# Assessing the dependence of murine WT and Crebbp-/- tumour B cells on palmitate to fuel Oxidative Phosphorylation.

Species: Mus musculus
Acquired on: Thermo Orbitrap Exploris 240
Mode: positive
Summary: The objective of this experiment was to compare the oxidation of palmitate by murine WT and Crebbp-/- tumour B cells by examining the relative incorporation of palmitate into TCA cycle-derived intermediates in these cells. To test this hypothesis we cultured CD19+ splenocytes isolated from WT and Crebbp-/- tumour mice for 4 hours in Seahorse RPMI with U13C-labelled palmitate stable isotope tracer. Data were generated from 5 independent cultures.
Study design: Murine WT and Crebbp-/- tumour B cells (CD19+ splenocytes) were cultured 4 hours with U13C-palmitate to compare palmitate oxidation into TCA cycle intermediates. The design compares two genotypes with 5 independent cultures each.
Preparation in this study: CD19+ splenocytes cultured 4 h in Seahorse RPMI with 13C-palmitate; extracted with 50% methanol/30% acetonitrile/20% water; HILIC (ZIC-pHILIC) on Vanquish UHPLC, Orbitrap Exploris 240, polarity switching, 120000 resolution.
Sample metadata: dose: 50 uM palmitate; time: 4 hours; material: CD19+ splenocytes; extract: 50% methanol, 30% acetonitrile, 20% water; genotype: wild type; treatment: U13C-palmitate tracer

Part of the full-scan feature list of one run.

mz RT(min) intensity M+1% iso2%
505.161 7.80 7.5e4 - -
666.133 7.80 7.0e4 - -
130.046 7.80 4.8e4 - -
191.040 7.82 4.2e5 - -
402.128 7.82 3.7e5 12 -
550.709 7.82 1.9e5 44 -
151.048 7.82 1.7e5 - -
445.667 7.82 1.5e5 - -
210.072 7.82 1.3e5 - -
380.134 7.82 1.1e5 - -
188.092 7.82 1.0e5 - -
171.076 7.82 1.0e5 - -
526.203 7.82 6.9e4 - -
412.649 7.82 5.9e4 - -
209.038 7.82 5.5e4 - -
89.071 7.82 4.9e4 - -
359.162 7.82 4.7e4 - -
469.705 7.82 4.7e4 - -
101.071 7.83 5.7e5 - -
315.128 7.83 2.6e5 - -
150.087 7.83 1.9e5 - -
223.144 7.83 1.9e5 - -
591.234 7.83 1.8e5 28 -
152.032 7.83 1.7e5 - -
109.076 7.83 1.2e5 - -
337.110 7.83 1.1e5 - -
315.115 7.83 7.2e4 - -
396.111 7.83 6.7e4 - -
302.139 7.83 5.9e4 - -
209.154 7.83 5.8e4 - -
226.050 7.83 5.4e4 - -
548.185 7.83 4.6e4 - -
380.146 7.85 6.0e5 14 -
148.074 7.85 3.1e5 - -
152.093 7.85 2.1e5 - -
185.032 7.85 1.9e5 - -
225.054 7.85 1.3e5 - -
293.146 7.85 1.2e5 - -
447.170 7.85 1.0e5 - -
434.039 7.85 7.9e4 - -
613.216 7.85 7.6e4 - -
529.191 7.85 7.4e4 - -
391.131 7.85 6.5e4 - -
656.253 7.87 8.2e5 26 16
151.090 7.87 1.6e5 - -
340.123 7.87 1.2e5 - -
146.092 7.87 1.1e5 - -
423.647 7.87 9.6e4 80 -
416.028 7.87 9.2e4 - -
323.081 7.87 7.9e4 - -
147.065 7.87 5.8e4 - -
185.117 7.87 5.2e4 - -
147.071 7.88 1.2e5 - -
405.190 7.88 9.3e4 - -
301.112 7.88 7.8e4 - -
199.133 7.88 6.1e4 - -
323.094 7.88 5.7e4 - -
85.048 7.88 5.7e4 - -
512.187 7.88 5.5e4 - -
401.658 7.88 5.1e4 - -
147.087 7.88 5.0e4 - -
252.049 7.90 8.7e4 - -
301.099 7.90 5.9e4 - -
339.170 7.90 5.8e4 - -
283.227 7.90 4.7e4 - -
316.285 7.90 4.5e4 - -
155.043 7.91 5.8e5 - -
339.621 7.91 4.2e5 - -
461.139 7.91 3.4e5 17 20
511.733 7.91 2.5e5 47 -
116.034 7.91 8.6e4 - -
192.999 7.91 5.7e4 - -
144.066 7.91 5.0e4 - -
234.069 7.91 4.7e4 - -
344.149 7.93 4.1e5 19 -
177.025 7.93 4.0e5 - -
87.055 7.93 2.8e5 - -
366.131 7.93 1.3e5 - -
367.165 7.93 1.1e5 - -
416.639 7.93 7.1e4 - -
287.084 7.93 6.4e4 - -
599.201 7.93 6.2e4 - -
608.272 7.93 5.8e4 - -
82.053 7.93 5.4e4 - -
551.709 7.93 5.1e4 - -
239.149 7.93 4.5e4 - -
388.113 7.94 3.2e5 - -
406.189 7.94 2.3e5 - -
251.054 7.94 1.0e5 - -
366.118 7.94 9.8e4 - -
196.057 7.94 9.6e4 - -
576.194 7.94 6.9e4 - -
421.174 7.94 6.0e4 - -
195.023 7.94 5.0e4 - -
498.172 7.94 4.9e4 - -
261.145 7.94 4.8e4 - -
88.039 7.94 4.7e4 - -
98.071 7.96 4.4e5 - -
103.087 7.96 2.5e5 - -
85.076 7.96 1.7e5 - -
110.071 7.96 1.0e5 - -
279.159 7.96 7.9e4 - -
503.229 7.96 7.6e4 - -
627.116 7.96 5.4e4 - -
382.096 7.96 4.9e4 - -
149.023 7.96 4.9e4 - -
397.686 7.97 5.4e4 - -
261.121 7.97 4.8e4 - -
106.077 7.99 2.4e5 - -
234.085 7.99 5.3e4 - -
290.035 8.00 5.6e4 - -
406.203 8.00 5.6e4 - -
236.128 8.00 5.4e4 - -
492.238 8.02 6.6e4 - -
198.120 8.02 4.8e4 - -
216.159 8.02 4.5e4 - -
486.281 8.04 1.7e5 - -
291.069 8.04 6.7e4 - -
224.092 8.04 4.5e4 - -
105.074 8.05 9.4e5 - -
301.143 8.05 1.7e5 - -
323.145 8.05 6.8e4 - -
267.232 8.05 4.4e4 - -
107.081 8.07 4.8e5 - -
101.071 8.07 2.8e5 - -
126.103 8.07 2.7e5 - -
541.148 8.07 1.2e5 - -
318.169 8.07 8.5e4 - -
374.037 8.07 5.8e4 - -
142.098 8.07 4.9e4 - -
346.038 8.07 4.5e4 - -
150.067 8.08 6.6e5 - -
149.064 8.08 3.1e5 - -
215.094 8.08 2.6e5 - -
615.175 8.08 2.4e5 35 -
312.105 8.08 1.8e5 - -
108.084 8.08 1.6e5 - -
182.084 8.08 8.2e4 - -
126.137 8.08 7.9e4 - -
730.267 8.08 7.4e4 - -
659.139 8.08 5.8e4 - -
76.021 8.08 5.8e4 - -
131.118 8.08 4.9e4 - -
233.059 8.08 4.8e4 - -
487.284 8.08 4.6e4 - -
541.161 8.10 7.4e5 22 10
352.055 8.10 2.6e5 - -
637.157 8.10 2.3e5 - -
313.108 8.10 2.1e5 - -
309.089 8.10 1.7e5 - -
563.143 8.10 1.2e5 - -
752.251 8.10 9.3e4 - -
655.154 8.10 6.4e4 - -
335.090 8.10 5.2e4 - -
77.023 8.10 4.8e4 - -
311.101 8.11 2.4e5 - -
346.047 8.11 1.9e5 - -
306.076 8.11 1.8e5 - -
139.018 8.11 7.2e4 - -
179.048 8.11 6.9e4 - -
239.201 8.11 4.9e4 - -
179.064 8.11 4.8e4 - -
226.159 8.11 4.7e4 - -
153.077 8.13 3.4e5 - -
302.139 8.13 6.1e4 - -
223.169 8.13 5.9e4 - -
482.405 8.13 5.0e4 - -
314.179 8.13 4.8e4 - -
300.144 8.13 4.8e4 - -
271.227 8.13 4.5e4 - -
333.083 8.13 4.5e4 - -
329.174 8.13 4.4e4 - -
118.086 8.14 8.5e5 7 -
370.052 8.14 1.6e5 - -
332.069 8.14 1.1e5 - -
212.113 8.14 8.7e4 - -
345.084 8.14 8.5e4 - -
426.048 8.14 8.1e4 - -
290.087 8.14 6.5e4 - -
328.202 8.14 6.0e4 - -
534.190 8.14 5.6e4 - -
493.163 8.14 5.3e4 - -
308.197 8.14 5.1e4 - -
87.055 8.14 4.7e4 - -
637.136 8.16 1.8e5 37 -
168.044 8.16 4.7e4 - -
132.057 8.17 7.3e5 - -
664.117 8.17 6.8e5 27 6
212.082 8.17 1.4e5 - -
323.102 8.17 8.5e4 - -
686.099 8.17 8.2e4 - -
195.034 8.17 7.6e4 - -
177.033 8.17 7.6e4 - -
477.114 8.17 6.2e4 - -
338.342 8.17 5.6e4 - -
409.601 8.17 4.7e4 - -
158.154 8.17 4.6e4 - -
226.993 8.19 7.3e4 - -
581.140 8.19 7.1e4 - -
383.205 8.19 6.4e4 - -
